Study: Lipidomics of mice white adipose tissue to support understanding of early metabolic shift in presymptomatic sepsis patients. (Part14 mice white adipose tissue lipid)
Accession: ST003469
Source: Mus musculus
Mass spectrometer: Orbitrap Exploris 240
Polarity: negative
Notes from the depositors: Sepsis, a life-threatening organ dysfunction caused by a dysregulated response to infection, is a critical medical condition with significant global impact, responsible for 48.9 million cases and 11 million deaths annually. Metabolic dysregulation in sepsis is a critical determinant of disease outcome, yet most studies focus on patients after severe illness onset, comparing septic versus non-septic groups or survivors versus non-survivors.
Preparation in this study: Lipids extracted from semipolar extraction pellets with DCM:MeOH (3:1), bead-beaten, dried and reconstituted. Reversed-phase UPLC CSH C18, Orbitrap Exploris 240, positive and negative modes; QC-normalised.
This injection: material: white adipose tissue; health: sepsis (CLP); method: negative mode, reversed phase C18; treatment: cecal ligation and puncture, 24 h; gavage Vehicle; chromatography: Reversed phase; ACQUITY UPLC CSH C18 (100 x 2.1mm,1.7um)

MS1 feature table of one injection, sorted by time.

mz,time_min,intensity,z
221.842,3.06,4.2e5,-
677.424,3.06,4.2e5,1
320.886,3.06,4.0e5,-
309.174,3.06,3.8e5,-
490.199,3.06,3.7e5,1
291.200,3.06,3.3e5,-
722.599,3.06,2.7e5,-
223.886,3.06,2.5e5,-
517.277,3.06,2.4e5,-
712.372,3.06,2.3e5,1
305.215,3.06,2.1e5,-
500.228,3.06,2.0e5,-
508.876,3.06,1.9e5,-
745.227,3.06,1.7e5,1
257.819,3.06,1.7e5,-
887.658,3.06,1.6e5,1
703.476,3.06,1.6e5,1
791.582,3.06,1.6e5,-
255.822,3.06,1.6e5,-
381.232,3.06,1.6e5,-
587.201,3.06,1.5e5,-
545.272,3.06,1.3e5,-
560.182,3.06,1.3e5,-
480.079,3.06,1.3e5,-
440.155,3.07,1.0e6,1
436.132,3.07,9.6e5,1
215.868,3.07,8.6e5,-
374.132,3.07,7.8e5,1
225.897,3.07,7.8e5,-
239.949,3.07,7.7e5,-
255.233,3.07,7.5e5,1
656.395,3.07,7.2e5,1
221.889,3.07,7.0e5,-
219.892,3.07,6.9e5,-
400.156,3.07,6.8e5,1
417.207,3.07,6.7e5,1
352.853,3.07,6.5e5,-
229.920,3.07,6.0e5,-
384.161,3.07,5.8e5,1
460.213,3.07,5.4e5,1
217.866,3.07,5.0e5,-
231.932,3.07,4.7e5,-
231.918,3.07,4.5e5,-
277.184,3.07,4.5e5,1
636.338,3.07,4.2e5,1
450.184,3.07,4.1e5,1
563.088,3.07,4.0e5,-
205.988,3.07,3.8e5,-
221.025,3.07,3.8e5,-
646.366,3.07,3.7e5,1
353.163,3.07,3.5e5,-
365.884,3.07,3.3e5,-
576.119,3.07,3.1e5,-
293.179,3.07,2.8e5,-
414.079,3.07,2.7e5,-
207.837,3.07,2.6e5,-
241.946,3.07,2.5e5,-
430.097,3.07,2.5e5,-
227.894,3.07,2.2e5,-
420.841,3.07,2.1e5,-
353.200,3.07,2.0e5,-
239.903,3.07,1.8e5,-
631.076,3.07,1.7e5,1
337.205,3.07,1.5e5,-
866.630,3.07,1.4e5,-
749.222,3.07,1.4e5,-
514.147,3.07,1.3e5,-
627.442,3.08,3.6e5,1
389.212,3.08,2.4e5,1
486.114,3.08,1.9e5,-
229.874,3.08,1.7e5,-
424.108,3.08,1.6e5,-
651.123,3.08,1.3e5,-
310.858,3.08,1.3e5,-
725.122,3.12,3.1e5,-
744.047,3.12,2.6e5,-
746.047,3.12,2.1e5,-
224.027,3.13,1.6e5,-
745.118,3.14,5.9e5,1
655.068,3.14,3.3e5,1
632.181,3.16,4.4e5,1
700.169,3.16,4.0e5,1
717.104,3.16,2.8e5,1
807.575,3.16,2.4e5,-
768.156,3.16,2.1e5,-
860.461,3.16,1.7e5,-
491.359,3.16,1.5e5,-
858.462,3.16,1.5e5,-
309.174,3.17,8.0e5,1
242.943,3.17,7.0e5,-
570.211,3.17,6.0e5,1
288.936,3.17,4.8e5,1
440.889,3.17,4.7e5,1
772.453,3.17,4.3e5,1
609.151,3.17,3.6e5,1
372.901,3.17,3.3e5,-
457.297,3.17,2.9e5,-
541.257,3.17,2.7e5,1
508.281,3.17,1.7e5,-
500.228,3.17,1.6e5,-
608.151,3.17,1.6e5,-
310.870,3.17,1.6e5,-
456.862,3.17,1.5e5,-
514.832,3.17,1.5e5,-
853.554,3.17,1.4e5,-
937.422,3.17,1.4e5,-
226.966,3.17,1.3e5,-
468.183,3.17,1.3e5,-
1172.667,3.17,1.3e5,-
840.488,3.18,9.3e5,-
841.489,3.18,8.8e5,1
293.179,3.18,8.3e5,1
639.557,3.18,8.1e5,1
203.087,3.18,7.4e5,-
305.216,3.18,6.8e5,1
403.306,3.18,6.3e5,1
1470.182,3.18,5.8e5,1
837.490,3.18,5.5e5,1
790.586,3.18,5.3e5,-
353.200,3.18,5.3e5,1
780.520,3.18,5.1e5,-
231.932,3.18,4.8e5,-
709.520,3.18,4.7e5,1
457.226,3.18,4.6e5,1
1081.905,3.18,4.2e5,1
523.252,3.18,3.7e5,1
739.565,3.18,3.0e5,1
397.226,3.18,2.9e5,-
868.431,3.18,2.9e5,1
1469.184,3.18,2.6e5,-
381.231,3.18,2.5e5,-
731.065,3.18,2.5e5,1
343.994,3.18,2.4e5,-
417.112,3.18,2.2e5,-
415.115,3.18,2.0e5,-
446.905,3.18,1.9e5,-
806.460,3.18,1.8e5,-
625.124,3.18,1.7e5,-
693.112,3.18,1.7e5,-
759.501,3.18,1.6e5,1
427.178,3.18,1.6e5,-
603.228,3.18,1.3e5,-
738.473,3.19,4.1e5,1
337.205,3.19,4.1e5,-
445.275,3.19,4.0e5,1
443.223,3.19,3.5e5,1
378.918,3.19,3.2e5,-
248.900,3.19,3.2e5,-
677.138,3.19,3.1e5,1
310.931,3.19,3.1e5,-
541.165,3.19,2.9e5,-
203.074,3.19,2.3e5,-
316.887,3.19,1.9e5,-
319.231,3.19,1.9e5,-
425.257,3.19,1.8e5,-
884.404,3.19,1.6e5,-
602.134,3.19,1.6e5,-
446.844,3.19,1.6e5,-
739.108,3.19,1.6e5,-
378.857,3.19,1.5e5,-
394.891,3.19,1.5e5,3
441.253,3.19,1.4e5,-
522.195,3.19,1.4e5,-
472.176,3.20,6.3e5,1
729.454,3.20,2.7e5,-
936.419,3.20,2.4e5,-
486.228,3.20,2.1e5,-
708.427,3.20,2.0e5,1
429.179,3.20,1.8e5,-
706.185,3.20,1.8e5,-
638.198,3.20,1.5e5,-
913.389,3.20,1.5e5,1
248.960,3.20,1.5e5,-
648.154,3.20,1.3e5,-
808.572,3.21,9.4e5,1
381.174,3.21,7.3e5,1
859.458,3.21,2.6e5,-
857.462,3.21,2.4e5,-
461.116,3.21,2.3e5,-
597.079,3.21,2.1e5,1
455.318,3.21,1.9e5,-
371.066,3.21,1.8e5,-
540.163,3.21,1.8e5,-
861.457,3.21,1.7e5,-
728.444,3.21,1.6e5,-
419.110,3.21,1.4e5,-
452.119,3.22,5.5e5,-
486.159,3.22,4.3e5,1
454.115,3.22,3.3e5,-
299.026,3.22,2.4e5,-
502.101,3.22,2.1e5,-
466.171,3.22,1.9e5,-
462.147,3.22,1.7e5,1
679.473,3.22,1.6e5,-
522.135,3.23,4.9e5,1
480.171,3.23,2.4e5,-
400.147,3.23,2.2e5,-
505.172,3.23,1.8e5,-
504.098,3.23,1.5e5,-
410.176,3.24,3.3e5,-
